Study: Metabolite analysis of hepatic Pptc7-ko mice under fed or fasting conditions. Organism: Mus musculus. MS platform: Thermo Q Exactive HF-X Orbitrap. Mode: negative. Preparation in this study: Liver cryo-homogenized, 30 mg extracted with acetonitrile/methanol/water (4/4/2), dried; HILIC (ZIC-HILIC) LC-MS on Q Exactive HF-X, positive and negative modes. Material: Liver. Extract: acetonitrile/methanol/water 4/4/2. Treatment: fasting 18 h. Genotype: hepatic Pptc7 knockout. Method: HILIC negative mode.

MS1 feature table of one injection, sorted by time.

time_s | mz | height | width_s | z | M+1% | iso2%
855 | 155.0378 | 5.6e5 | 5 | - | - | -
857 | 91.0291 | 1.3e6 | 126 | - | - | -
857 | 191.0190 | 6.9e5 | 169 | - | - | -
858 | 84.9501 | 1.7e6 | 18 | - | - | -
861 | 136.9902 | 2.2e6 | 3 | - | - | -
861 | 133.0133 | 1.7e6 | 18 | - | - | -
861 | 76.9689 | 9.1e5 | 7 | - | - | -
861 | 155.1280 | 5.6e5 | 4 | - | - | -
862 | 112.0506 | 5.5e5 | 245 | - | - | -
864 | 124.0063 | 1.6e6 | 48 | - | - | -
864 | 140.9852 | 1.2e6 | 5 | - | - | -
865 | 154.9672 | 6.6e5 | 8 | - | - | -
866 | 91.0291 | 1.2e6 | 8 | - | - | -
866 | 155.0356 | 7.2e5 | 38 | - | - | -
866 | 84.9501 | 1.5e6 | 7 | - | - | -
867 | 136.9902 | 2.3e6 | 15 | - | - | -
867 | 140.9852 | 9.7e5 | 2 | - | - | -
870 | 134.0462 | 1.3e6 | 5 | - | - | -
873 | 134.0462 | 1.6e6 | 19 | 1 | 10 | -
873 | 154.8752 | 1.2e6 | 10 | - | - | -
873 | 155.1245 | 1.2e6 | 4 | - | - | -
873 | 173.1029 | 1.1e6 | 4 | - | - | -
873 | 172.8091 | 1.1e6 | 10 | - | - | -
873 | 140.9070 | 6.1e5 | 10 | - | - | -
873 | 233.1523 | 6.0e5 | 4 | - | - | -
873 | 141.1233 | 5.7e5 | 4 | - | - | -
874 | 140.9852 | 1.2e6 | 9 | - | - | -
877 | 84.9501 | 1.5e6 | 11 | - | - | -
878 | 140.9072 | 6.8e5 | 4 | - | - | -
878 | 155.1282 | 6.0e5 | 3 | - | - | -
879 | 91.0291 | 1.2e6 | 6 | - | - | -
881 | 140.9853 | 1.2e6 | 2 | - | - | -
881 | 154.9666 | 7.3e5 | 20 | - | - | -
881 | 172.9168 | 6.4e5 | 26 | - | - | -
882 | 133.0133 | 1.5e6 | 7 | - | - | -
883 | 136.9902 | 2.3e6 | 18 | - | - | -
883 | 155.0374 | 6.5e5 | 13 | - | - | -
884 | 96.9685 | 2.0e6 | 5 | - | - | -
884 | 172.9972 | 5.7e5 | 3 | - | - | -
884 | 136.9349 | 5.6e5 | 10 | - | - | -
885 | 91.0291 | 1.2e6 | 18 | - | - | -
885 | 140.9852 | 1.1e6 | 6 | - | - | -
885 | 76.9689 | 9.7e5 | 9 | - | - | -
888 | 172.9983 | 6.8e5 | 31 | - | - | -
892 | 140.9852 | 1.2e6 | 3 | - | - | -
892 | 124.0063 | 1.0e6 | 93 | - | - | -
894 | 116.9275 | 6.3e5 | 30 | - | - | -
894 | 76.9689 | 9.1e5 | 3 | - | - | -
895 | 140.9852 | 1.1e6 | 8 | - | - | -
895 | 173.1029 | 7.2e5 | 5 | - | - | -
896 | 96.9685 | 2.0e6 | 6 | - | - | -
896 | 155.1245 | 8.2e5 | 5 | - | - | -
899 | 103.0390 | 1.1e6 | 74 | - | - | -
900 | 393.9039 | 1.7e6 | 418 | - | - | -
900 | 155.1247 | 1.2e6 | 3 | - | - | -
900 | 76.9689 | 1.0e6 | 9 | - | - | -
900 | 173.1032 | 1.0e6 | 3 | - | - | -
900 | 233.1528 | 5.6e5 | 4 | - | - | -
902 | 96.9686 | 2.0e6 | 7 | - | - | -
904 | 120.0373 | 1.1e6 | 179 | - | - | -
904 | 154.9669 | 7.9e5 | 9 | - | - | -
905 | 95.9791 | 1.3e6 | 91 | - | - | -
906 | 136.9348 | 5.7e5 | 3 | - | - | -
909 | 154.9648 | 7.7e5 | 23 | - | - | -
910 | 136.9902 | 2.5e6 | 21 | - | - | -
911 | 96.9686 | 2.0e6 | 8 | - | - | -
913 | 155.0376 | 7.4e5 | 6 | - | - | -
914 | 96.9686 | 1.8e6 | 83 | - | - | -
914 | 76.9689 | 9.6e5 | 5 | - | - | -
915 | 172.9147 | 7.0e5 | 30 | - | - | -
916 | 140.9852 | 1.2e6 | 4 | - | - | -
916 | 75.0077 | 5.8e5 | 38 | - | - | -
918 | 451.8745 | 8.4e5 | 159 | - | - | -
918 | 136.9349 | 7.0e5 | 13 | - | - | -
918 | 155.0355 | 8.2e5 | 58 | - | - | -
919 | 236.9526 | 2.0e6 | 532 | - | - | -
919 | 373.8971 | 1.5e6 | 361 | - | - | -
923 | 172.9999 | 6.0e5 | 11 | - | - | -
925 | 172.9139 | 6.0e5 | 6 | - | - | -
925 | 84.9501 | 1.6e6 | 27 | - | - | -
929 | 91.0291 | 1.2e6 | 17 | - | - | -
933 | 155.0370 | 8.0e5 | 20 | - | - | -
936 | 140.9852 | 1.3e6 | 3 | - | - | -
936 | 154.9662 | 8.2e5 | 12 | - | - | -
936 | 172.9166 | 6.9e5 | 19 | - | - | -
938 | 116.9275 | 6.5e5 | 76 | - | - | -
940 | 84.9501 | 1.5e6 | 7 | - | - | -
940 | 103.0390 | 1.1e6 | 96 | - | - | -
941 | 76.9689 | 1.1e6 | 37 | - | - | -
943 | 172.8088 | 1.8e6 | 3 | - | - | -
943 | 155.1246 | 1.7e6 | 6 | - | - | -
943 | 173.1030 | 1.5e6 | 6 | - | - | -
943 | 140.9068 | 9.2e5 | 3 | - | - | -
943 | 233.1524 | 8.5e5 | 6 | - | - | -
943 | 141.1234 | 7.6e5 | 6 | - | - | -
943 | 315.9267 | 2.8e6 | 506 | - | - | -
943 | 547.8628 | 1.1e6 | 140 | - | - | -
943 | 450.8430 | 9.4e5 | 249 | - | - | -
943 | 610.7898 | 7.3e5 | 4 | - | - | -
943 | 474.8406 | 6.9e5 | 47 | 1 | 38 | 28
